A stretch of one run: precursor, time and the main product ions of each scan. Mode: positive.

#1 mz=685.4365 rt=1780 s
Mass  Abundance
306.1503  10
329.0077  13
355.0735  14
372.8336  25
387.3205  20
432.2254  10
469.5562  12
512.4907  10
513.5776  12
525.7181  13
538.9734  10
552.7300  12
557.2221  24
561.7289  20
568.7615  21
571.2215  13
572.2419  17
597.4313  11
617.4236  18
625.4775  11
639.3105  42
639.9149  16
640.9119  18
641.4609  13
642.4252  28
649.2913  50
666.8717  100
667.5273  91

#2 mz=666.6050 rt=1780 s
Mass  Abundance
408.3931  28
432.2226  22
436.4032  25
445.3708  23
447.4430  17
462.7153  27
467.4597  16
495.4303  17
496.0815  19
513.2093  17
522.2278  17
524.1233  20
543.1741  23
546.0500  17
585.2648  19
589.4633  16
604.3699  30
605.0807  32
608.5616  25
609.4253  16
620.2578  25
621.0775  30
621.8094  39
625.3776  35
639.3083  38
648.2473  51
649.3284  100
650.4398  31

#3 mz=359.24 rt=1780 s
Mass  Abundance
148.0757  10
199.0513  13
204.2343  9
213.1357  10
234.1704  10
271.2031  8
274.1065  10
284.0237  9
287.1906  8
288.2934  18
297.1260  10
299.2339  10
300.2894  17
301.1579  12
302.9665  9
313.0923  19
314.0433  8
315.2418  29
316.0984  26
317.1561  23
318.1989  11
319.2496  15
328.2263  10
331.2237  38
332.1783  16
340.3580  18
341.0923  100
342.1108  60

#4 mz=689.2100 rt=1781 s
Mass  Abundance
271.1567  28
287.9998  32
338.6967  39
349.1165  35
368.9731  28
371.1831  43
379.1906  27
434.9359  34
453.3288  32
464.6678  29
498.7076  31
513.1417  27
515.5561  36
544.1423  33
571.1656  31
589.5756  47
600.2890  32
601.1052  29
616.5793  55
625.5799  41
635.3232  47
642.9155  42
643.4581  29
652.4119  97
653.2335  39
670.4014  100
671.2521  65
671.9773  28

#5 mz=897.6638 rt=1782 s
Mass  Abundance
449.0104  18
517.1548  16
533.0522  24
547.5362  19
597.3702  13
619.5674  17
668.5942  16
689.2465  19
746.8699  13
755.3884  25
769.1406  100
778.6696  15
839.3088  20
866.9107  20
867.6357  33
896.0886  74

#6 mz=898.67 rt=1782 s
Mass  Abundance
342.1220  19
378.3159  37
390.0551  45
414.0698  23
416.2213  44
418.1991  61
445.3929  45
474.1765  31
507.2346  35
521.5005  26
525.4930  25
528.2790  31
561.3917  24
570.1970  14
573.2784  21
584.6199  38
592.1576  38
642.2838  24
662.6176  20
731.1202  28
802.0962  29
813.3600  17
842.3071  27
856.4542  25
877.1011  39
879.8767  100
880.4146  49
881.6374  26

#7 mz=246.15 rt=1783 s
Mass  Abundance
148.1953  8
158.1408  5
162.0096  9
164.0443  5
171.8249  5
174.1071  16
175.1920  9
176.1776  9
186.1412  15
187.0847  20
188.1624  17
190.0296  28
191.1375  7
200.1350  12
201.0903  13
201.9999  15
203.0903  24
204.1703  25
205.0978  6
215.1942  10
216.0960  9
217.1022  19
218.1154  33
219.1298  8
228.0696  100
229.0730  46
230.1414  7
231.0870  25

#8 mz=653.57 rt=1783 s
Mass  Abundance
350.9835  10
369.3444  16
379.0639  11
382.7774  11
383.4723  26
417.2144  11
444.5250  17
479.1514  11
481.3828  11
486.2639  10
493.1607  11
522.3856  13
525.3187  16
527.0800  15
547.2740  15
558.2275  13
585.9261  12
591.3281  14
594.3713  12
607.2894  22
608.7949  12
609.5997  23
610.3553  23
614.5463  19
618.2620  12
635.3104  100
636.3991  40
637.0444  11

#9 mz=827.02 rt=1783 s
Mass  Abundance
348.1468  25
364.0695  53
388.2834  32
389.0656  41
402.9694  47
428.9968  30
433.1897  100
456.4035  64
486.2459  33
500.0792  97
501.5406  26
507.4318  34
510.3383  70
522.8472  80
524.3651  42
550.4812  27
611.2842  40
613.2322  42
621.2266  36
639.5385  25
698.3425  47
699.5974  33
767.1575  27
781.7505  27
782.6010  33
799.0566  52
808.4435  58
809.5701  43

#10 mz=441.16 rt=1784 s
Mass  Abundance
228.2463  8
241.0151  8
254.2309  12
277.2490  5
297.0302  5
318.2576  5
339.7150  5
353.2276  10
356.2328  7
369.3492  13
373.1096  11
378.9851  7
381.1702  15
382.0523  6
383.1588  11
394.2479  8
395.2650  12
396.2414  19
397.0625  27
398.2600  15
398.8667  10
400.2209  11
410.3366  14
412.3942  6
413.2393  19
422.2621  57
423.0609  100
424.3185  18

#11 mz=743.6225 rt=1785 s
Mass  Abundance
248.3073  10
311.3208  8
316.1352  8
360.0714  23
368.2956  8
370.1434  8
386.3026  16
401.1440  11
412.2014  8
413.1234  16
452.1238  9
491.2813  7
514.0754  8
520.2548  12
600.3878  12
628.1677  13
630.4288  8
644.5932  8
657.2338  10
661.7372  7
683.5040  16
685.6495  13
686.8511  10
689.9820  15
716.0586  8
725.3776  100
726.2638  45
727.8206  31

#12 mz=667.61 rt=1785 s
Mass  Abundance
239.1959  22
350.1026  59
351.2642  31
367.2299  27
371.1193  43
377.1977  30
385.1397  55
387.1751  35
389.1711  29
401.0228  26
494.2898  22
515.3588  39
521.5051  31
522.3771  36
524.5829  35
554.2518  56
563.4612  82
575.6351  26
620.9464  63
622.3964  23
623.3347  43
624.3638  33
625.2826  45
639.3550  39
640.0266  23
649.2002  100
649.9274  92
650.8104  39

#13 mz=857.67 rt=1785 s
Mass  Abundance
271.1552  17
327.0968  9
403.1268  23
413.0954  12
418.1151  11
436.2326  14
439.1232  26
455.5508  11
457.3159  7
460.4485  7
478.9480  11
499.9161  11
501.0263  20
507.3440  10
567.1948  8
569.3922  19
585.8154  8
637.1422  14
711.4334  25
725.4511  63
757.3465  12
773.3386  20
794.6175  9
811.3441  20
813.2127  27
815.3106  100
815.8531  40
839.4691  36

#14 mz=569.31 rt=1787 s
Mass  Abundance
281.0374  10
292.9233  7
299.1879  7
308.3116  9
311.1158  21
319.2775  9
339.0841  11
380.1625  10
401.2430  7
423.3635  12
431.5013  8
437.2753  9
439.2527  8
497.4289  7
500.9812  16
507.3304  13
509.3415  17
523.3255  28
525.2057  53
526.8858  17
527.4600  13
537.1936  9
538.9994  14
540.7475  7
541.4421  11
551.2349  100
552.2972  28
560.2164  22

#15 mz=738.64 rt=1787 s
Mass  Abundance
238.2336  19
288.3541  23
323.0627  18
364.0697  20
367.0769  20
375.3974  17
388.1687  20
399.1872  34
419.1803  22
432.9962  30
452.9735  18
459.0797  19
493.1892  34
535.3028  20
537.1370  30
593.4387  22
595.3539  21
598.8464  22
611.1547  26
666.8673  38
670.3832  20
673.6655  21
677.5923  19
680.5029  19
692.2006  28
702.4955  27
720.3854  100
721.2428  52

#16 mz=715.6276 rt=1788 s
Mass  Abundance
350.9644  29
352.2127  54
357.0532  25
385.4187  21
427.4214  25
446.0121  31
514.3775  21
521.8574  40
544.1763  21
569.4096  40
576.2524  44
578.4288  24
589.0532  20
595.2943  26
631.2389  21
633.8643  33
641.0461  34
651.0005  24
654.0576  23
657.5320  30
660.2100  23
671.1105  56
671.8994  73
672.5549  37
685.6326  22
687.0590  26
697.4147  100
698.3414  96

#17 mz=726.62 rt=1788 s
Mass  Abundance
314.1705  11
319.1741  13
386.2148  23
400.1580  9
406.1519  10
412.3057  9
420.7189  20
427.2786  9
431.1693  58
432.0135  100
449.1109  17
450.0836  11
451.0862  25
473.3002  24
473.8640  12
528.2410  15
556.2312  11
560.2578  15
562.5765  9
572.7919  11
667.7026  14
680.4449  16
683.4275  12
685.3334  9
698.4731  13
708.4843  40
709.0979  19
723.3342  9

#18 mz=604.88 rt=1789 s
Mass  Abundance
220.2533  10
312.8352  11
331.1321  14
364.0976  12
415.2182  10
419.1059  10
428.3839  11
433.2104  12
445.1808  11
458.2742  16
469.0663  14
477.4443  16
505.3457  17
521.7835  11
524.4921  12
532.3344  22
542.4126  13
544.2952  31
558.0665  22
560.3575  21
561.2781  55
568.0929  12
568.7737  13
576.5324  14
577.3746  27
586.3486  97
587.3614  100
588.2291  15

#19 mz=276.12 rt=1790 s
Mass  Abundance
149.9875  6
187.9963  10
190.1228  12
202.1978  7
203.1480  9
204.1471  10
206.1024  7
214.0528  7
216.1502  11
217.0064  10
218.0577  10
218.8198  6
220.1049  7
230.1892  21
231.1152  8
232.1926  15
233.0330  13
234.1000  12
235.2314  9
240.1006  10
244.2072  12
244.9010  8
246.1051  11
248.1307  32
257.0299  12
258.0962  100
259.1048  20
261.1902  8

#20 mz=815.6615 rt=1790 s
Mass  Abundance
334.1799  8
373.3311  7
389.2763  5
395.4066  5
408.3110  8
425.1953  7
431.1917  6
435.1027  9
441.3105  15
478.3397  13
505.4309  6
512.4472  6
528.2564  10
545.1608  7
623.2484  5
653.6454  7
687.5146  8
688.3647  7
711.1408  8
713.6128  9
725.4951  16
757.4611  100
769.1238  33
773.3687  61
774.9166  7
797.4995  29
798.1094  18
799.1165  6

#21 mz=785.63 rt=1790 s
Mass  Abundance
296.1535  8
321.0850  10
352.2647  8
379.8356  12
404.9808  14
407.2442  9
449.3187  10
468.0213  9
477.3080  9
554.2217  7
556.4208  15
570.0738  8
581.4890  9
646.7730  12
657.1854  12
670.3121  12
680.0797  12
683.3214  100
697.5624  12
703.4269  18
716.9343  20
727.7430  21
728.9006  7
743.2096  56
743.7851  41
757.0670  10
767.0598  28
768.5985  12

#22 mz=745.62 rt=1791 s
Mass  Abundance
209.1487  12
242.9465  13
268.2144  18
274.2195  12
318.7679  13
322.1408  12
346.4224  13
373.8431  16
378.9806  22
396.2720  20
398.0530  12
413.1046  13
485.0359  28
497.4639  13
574.1574  15
586.7832  13
617.3408  27
659.9122  31
662.5148  15
671.4371  18
699.1487  29
700.5124  27
701.2452  31
703.3176  13
709.4259  24
718.4809  26
727.2119  73
728.0125  100

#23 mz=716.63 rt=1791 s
Mass  Abundance
253.1641  28
276.1793  40
284.2910  35
320.0462  38
357.9245  52
407.4121  39
421.3489  25
435.0852  27
444.2660  29
458.0856  25
459.3303  41
504.4881  31
511.9260  29
523.3141  47
529.1644  54
539.9997  27
567.2030  25
642.1434  27
654.0510  38
660.7340  26
670.2291  27
671.6132  68
673.2873  39
676.0917  38
680.7172  32
688.9283  59
698.6168  100
699.5605  41

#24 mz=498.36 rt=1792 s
Mass  Abundance
257.0876  4
278.2155  3
313.2839  4
337.2563  6
355.2204  4
367.0760  3
386.2896  5
393.1375  5
397.2455  4
410.1868  5
412.3482  4
415.3165  3
430.2431  6
435.1103  3
436.2095  7
438.3831  100
439.3246  6
440.2031  8
453.3226  5
454.2805  7
455.2477  10
456.4302  6
462.2605  6
463.0185  9
470.1387  10
480.2434  42
481.3076  23
483.0465  6

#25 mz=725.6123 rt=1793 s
Mass  Abundance
234.2053  5
295.9019  6
351.0620  3
375.8802  4
395.2504  4
415.3804  7
418.0458  10
423.2217  9
425.3262  5
429.0314  5
431.0423  100
445.5180  10
447.2242  5
448.6627  4
449.1726  15
461.2534  4
473.0222  13
486.0731  4
489.3626  4
522.2034  3
555.2634  3
633.7804  5
657.4159  6
679.1520  18
682.2039  4
689.4858  4
707.1654  6
708.2522  5

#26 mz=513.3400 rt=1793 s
Mass  Abundance
240.9547  15
281.0832  9
303.2040  8
327.1025  10
338.1857  11
355.6996  10
356.2733  8
365.3892  15
385.1346  8
403.1215  8
440.9459  15
442.3025  11
453.1201  33
454.2490  23
456.1839  8
457.0820  11
467.0693  29
469.0997  41
470.3567  15
477.1505  9
478.1888  9
482.3129  9
484.5648  18
485.2973  11
486.1949  11
494.5025  16
495.2366  100
496.3188  59

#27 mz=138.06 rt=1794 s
Mass  Abundance
56.0662  10
68.8803  4
80.9441  16
81.9504  8
95.0339  6
96.0699  32
102.0346  4
108.8822  7
110.0447  100
111.0381  7
116.8568  5
120.0851  23
120.9792  41
122.9171  14

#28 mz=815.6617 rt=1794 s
Mass  Abundance
360.0354  10
397.2694  29
398.2013  11
401.2617  11
416.2066  9
426.1805  14
427.1522  9
441.2335  13
509.2802  12
552.0728  14
561.7805  12
569.4764  14
614.3087  17
630.4973  10
640.5364  35
655.4324  19
683.0029  12
718.6420  19
735.7455  21
741.7852  13
756.5364  12
758.4576  100
770.1774  17
773.7166  41
774.3882  13
798.4680  16
799.5834  21
800.3928  32

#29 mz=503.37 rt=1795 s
Mass  Abundance
193.0671  15
207.0713  9
330.2943  7
341.1904  8
345.1375  8
357.0680  8
366.1982  7
372.1055  6
375.2010  6
389.2902  6
392.2579  7
404.1812  10
408.3378  6
417.3260  14
429.2625  12
431.2730  7
443.2320  7
445.2988  11
446.2682  7
459.1182  23
460.2669  17
461.2647  10
462.2714  12
466.9524  9
476.1272  13
485.1118  85
486.3256  60
487.1864  100

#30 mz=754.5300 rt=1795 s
Mass  Abundance
251.2006  3
349.1454  2
385.3932  4
397.9522  4
408.1340  3
429.1257  3
449.4990  2
453.2159  5
456.2279  2
471.5514  2
473.2427  2
498.1984  2
505.4015  3
519.5536  5
546.7222  2
571.3566  13
571.9752  2
580.5070  3
599.3646  3
659.8231  3
680.7155  3
693.7562  5
695.3517  100
704.5400  4
719.6987  3
725.8914  2
726.4962  3
736.0872  5

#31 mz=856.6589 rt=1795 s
Mass  Abundance
304.8150  12
413.0272  8
442.8623  7
454.4755  17
496.2219  26
510.2847  9
518.3588  26
525.8657  7
539.1645  9
562.0282  7
569.4733  13
577.4478  13
585.1105  9
594.4451  8
596.1082  28
624.3722  14
629.1253  7
668.4990  13
696.2791  6
700.6282  17
720.1084  32
730.7519  24
732.5958  19
812.2881  51
826.9605  7
838.1542  100
838.7333  39
839.6462  11

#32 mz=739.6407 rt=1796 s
Mass  Abundance
377.3008  11
385.3102  13
417.1648  9
427.8934  9
432.0149  10
433.9142  12
456.2416  9
459.3296  12
473.9900  9
487.2579  14
498.4331  11
509.1256  11
525.3392  18
527.1035  17
538.3812  14
552.3342  10
571.2554  13
576.5909  22
595.1486  9
599.1203  13
675.1996  11
693.2930  15
694.1680  12
695.8813  13
703.3759  17
709.4860  17
721.3783  100
722.0448  20

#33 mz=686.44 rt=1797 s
Mass  Abundance
352.9135  20
354.3441  25
370.3291  23
374.1662  19
386.7647  20
415.4016  21
449.3263  21
473.4307  21
482.4339  30
488.6723  20
494.0670  19
497.1990  19
517.1428  18
523.0679  17
526.3987  56
541.9630  33
559.3864  46
606.6187  25
626.3619  27
640.8391  53
642.1981  34
643.3661  29
651.0410  48
664.1027  46
667.5471  92
668.3890  100
669.3549  24
669.9313  20

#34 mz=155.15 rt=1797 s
Mass  Abundance
72.9370  100
99.0324  2
109.9411  4
113.0504  8
113.9186  43
123.1523  2
126.9282  6
128.1120  3
136.9168  6
138.1545  7

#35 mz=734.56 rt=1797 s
Mass  Abundance
285.3099  43
300.0137  32
304.2603  95
335.0497  49
351.3341  39
353.2653  34
399.3859  97
405.2108  84
464.7888  32
495.1048  71
516.3957  35
524.1892  40
530.3041  61
531.2791  44
556.3333  62
576.2781  43
593.2469  52
595.0909  51
603.5333  34
613.1828  36
623.6323  69
630.2270  34
634.4668  34
636.2139  52
690.6337  48
716.2000  49
716.8068  100
718.4873  37

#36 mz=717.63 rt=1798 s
Mass  Abundance
329.3458  30
372.9614  35
445.1153  27
457.0965  24
468.4730  63
477.1191  27
505.5172  27
532.3876  31
555.6114  50
557.3672  36
558.1796  33
572.2406  30
576.6918  44
587.3887  57
609.6789  43
621.7282  47
649.5081  59
651.3887  53
658.1552  33
671.0025  49
671.6451  88
672.2548  42
673.3304  70
681.2624  37
689.6714  43
699.1940  100
699.8489  58
700.4236  77

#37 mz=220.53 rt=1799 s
Mass  Abundance
121.9939  11
133.0733  8
136.1248  11
146.0298  8
147.9954  15
149.0524  8
150.0961  20
151.1537  8
160.0492  14
160.9629  14
162.0364  19
163.1082  16
164.0906  22
174.1268  9
175.0886  13
175.9967  37
177.0890  38
178.1103  40
179.1024  33
180.0025  7
190.1312  9
191.1697  23
192.1721  24
193.1293  20
202.0524  92
203.0529  100
204.1048  77
205.1779  15

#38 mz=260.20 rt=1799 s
Mass  Abundance
134.0502  8
160.0589  8
173.9690  13
175.0567  7
176.0161  8
188.1112  13
189.0973  8
190.1198  9
191.1226  10
200.1143  16
201.2267  19
202.0826  25
204.0074  8
214.2292  30
215.0587  17
216.1686  26
217.0622  24
217.9129  18
219.0504  26
231.0460  23
232.1875  28
233.1222  9
241.0951  7
242.1019  100
243.0959  53
244.1864  14
245.0828  22
245.9197  7

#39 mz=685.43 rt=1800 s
Mass  Abundance
269.0620  26
333.8978  18
345.3016  18
349.0588  19
355.0782  23
373.1723  18
393.0630  23
415.0912  20
480.2797  17
501.3459  24
510.0928  23
527.5615  22
538.4221  16
539.1817  20
540.2335  18
582.3021  22
611.3702  30
614.1779  16
616.8051  33
621.6369  24
623.7150  35
639.1652  66
640.1042  37
641.3448  68
649.5151  21
657.2724  24
667.2065  100
667.8629  54

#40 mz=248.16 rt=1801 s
Mass  Abundance
134.1086  6
134.9272  4
136.0881  6
161.9939  4
163.9762  14
166.0862  7
174.9806  8
176.0942  10
176.9376  9
178.2083  7
186.0901  6
188.1555  14
189.0354  18
190.0998  19
192.1967  8
202.2043  31
203.0736  20
204.1883  14
205.1618  17
206.0415  33
207.1000  13
216.1316  8
218.1824  6
219.2220  23
220.1347  31
230.1036  100
231.1919  27
233.2666  9

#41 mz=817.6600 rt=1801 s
Mass  Abundance
375.9648  13
414.2878  9
415.2352  11
427.2002  15
457.2993  13
471.1736  12
479.3422  20
481.5318  22
535.3771  16
543.2483  11
609.8958  9
619.3322  9
632.0563  12
636.1545  16
652.3201  13
661.5965  16
687.6390  16
697.4354  14
759.3989  100
759.9401  11
772.2547  10
773.4435  24
775.4844  21
776.8885  17
777.4664  12
781.3812  12
799.5407  57
801.4415  27

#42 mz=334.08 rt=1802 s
Mass  Abundance
188.2177  12
219.9993  9
248.1117  9
260.2259  12
262.2838  9
271.0673  16
272.1302  14
274.1424  18
275.1133  14
276.1701  10
286.9281  14
288.1315  29
289.1501  29
290.1123  31
291.0616  14
292.0554  14
293.2542  8
298.0777  8
303.1876  8
305.1917  25
306.1240  41
307.2974  13
315.1132  45
316.1836  100
317.0531  25

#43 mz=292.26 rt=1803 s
Mass  Abundance
180.1689  2
192.2374  2
219.1287  100
221.9287  2
230.1448  3
231.0779  2
232.2722  3
233.0793  2
246.2139  8
247.0983  5
248.0439  6
249.2260  4
251.0073  4
256.0617  3
260.0868  4
264.1028  3
265.2738  4
274.1132  32
275.1263  9
276.1006  3

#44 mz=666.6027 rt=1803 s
Mass  Abundance
282.3283  20
297.1381  20
358.3894  22
373.3174  22
451.2155  23
461.4945  18
481.2024  19
496.1581  20
498.6773  28
529.4247  18
530.9412  26
538.3267  48
546.3956  21
591.1371  27
602.5664  32
603.2723  27
609.2549  61
620.0132  52
622.5103  49
623.3229  66
630.5605  30
631.6501  31
635.3243  23
639.3441  24
648.2596  100
649.1370  20
649.7869  43
656.9257  24

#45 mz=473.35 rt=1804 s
Mass  Abundance
226.0401  4
255.2615  4
258.1448  3
270.2518  3
349.2815  4
391.1151  3
392.4568  5
397.1962  3
399.2096  7
401.2111  5
402.1738  4
411.2967  3
413.2565  93
415.1596  4
426.9293  10
429.2028  6
430.2137  4
430.7336  10
431.3106  100
432.9585  4
437.0690  5
441.2321  3
444.1280  3
445.1926  8
454.3698  8
455.2505  42
456.2482  11
458.3435  3

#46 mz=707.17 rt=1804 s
Mass  Abundance
208.8876  12
318.1204  10
345.2262  19
412.1188  16
419.4873  17
431.3847  16
442.9612  10
472.9531  29
507.5697  20
526.2346  12
542.1485  13
547.0117  16
567.7142  10
571.4469  16
573.1179  16
579.1404  30
584.5728  16
625.5103  11
633.2167  10
639.2755  18
647.4806  16
661.1240  14
663.2977  47
670.5575  15
671.4594  18
688.5211  100
689.1688  54
689.8226  10

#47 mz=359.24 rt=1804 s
Mass  Abundance
185.0058  8
204.1264  8
217.0296  7
227.1240  10
246.2830  13
256.2563  8
285.2008  12
288.1763  8
299.0299  24
300.1709  26
301.3559  12
302.2019  9
313.2337  27
314.1440  18
315.2762  34
316.1133  29
317.2391  15
318.1376  16
327.2034  8
329.1576  9
330.2649  20
331.2415  29
332.3909  21
340.2985  44
341.1705  100
342.1829  83
343.0609  10
344.2854  8

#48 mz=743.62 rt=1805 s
Mass  Abundance
294.3489  9
323.3871  8
345.0784  11
370.8550  8
380.3521  8
383.1611  13
407.0588  10
531.1806  9
541.4796  9
553.7039  7
597.2894  13
612.5097  8
615.4026  14
664.4178  8
672.3069  8
674.9878  8
676.4503  7
683.1459  23
684.6747  9
699.5624  8
700.3627  9
707.3843  11
708.6579  9
709.4786  13
724.8813  18
725.4259  100
726.4393  11
727.4960  32

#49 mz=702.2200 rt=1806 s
Mass  Abundance
280.8651  19
291.2746  21
340.3264  27
370.9112  77
414.2960  29
414.9633  19
429.1042  72
445.0996  57
451.1323  30
459.3344  22
483.2210  18
510.4454  19
559.5425  23
569.7505  28
574.5283  24
630.1660  22
633.7630  24
639.2148  29
641.1564  27
642.5109  21
645.4775  19
657.3052  26
658.6606  31
665.3969  36
665.9458  24
666.7003  79
683.5477  41
684.1816  100

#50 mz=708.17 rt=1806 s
Mass  Abundance
275.3024  16
319.1414  12
356.2291  16
385.8592  16
387.2299  16
421.3028  12
439.3765  17
443.8931  11
453.3966  11
455.4002  10
461.4490  12
463.1380  30
504.7369  18
521.7573  12
565.4436  25
571.2142  12
593.8308  16
595.4625  18
608.4280  11
619.6155  14
622.5637  11
624.4355  14
661.1562  11
663.3017  54
678.0797  16
680.5350  51
689.4183  12
690.1969  100

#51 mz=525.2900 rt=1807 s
Mass  Abundance
347.3321  27
355.1293  34
357.0456  12
368.2776  15
371.2431  16
391.2494  13
395.3044  26
409.3305  14
411.4026  12
427.3106  13
452.1419  24
453.3921  24
457.3615  15
463.1564  13
465.2450  41
466.1142  26
467.3069  14
475.2887  23
479.2876  25
481.2173  63
484.1607  13
489.1867  21
494.3337  15
497.2857  25
498.2204  32
506.4075  17
507.3498  100
508.2580  32

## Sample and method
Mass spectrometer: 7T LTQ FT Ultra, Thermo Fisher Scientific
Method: reverse phase LC, positive ESI, FT-ICR
Run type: pooled QC
Dataset: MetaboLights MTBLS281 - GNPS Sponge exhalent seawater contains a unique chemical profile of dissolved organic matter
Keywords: Coral reef sea water
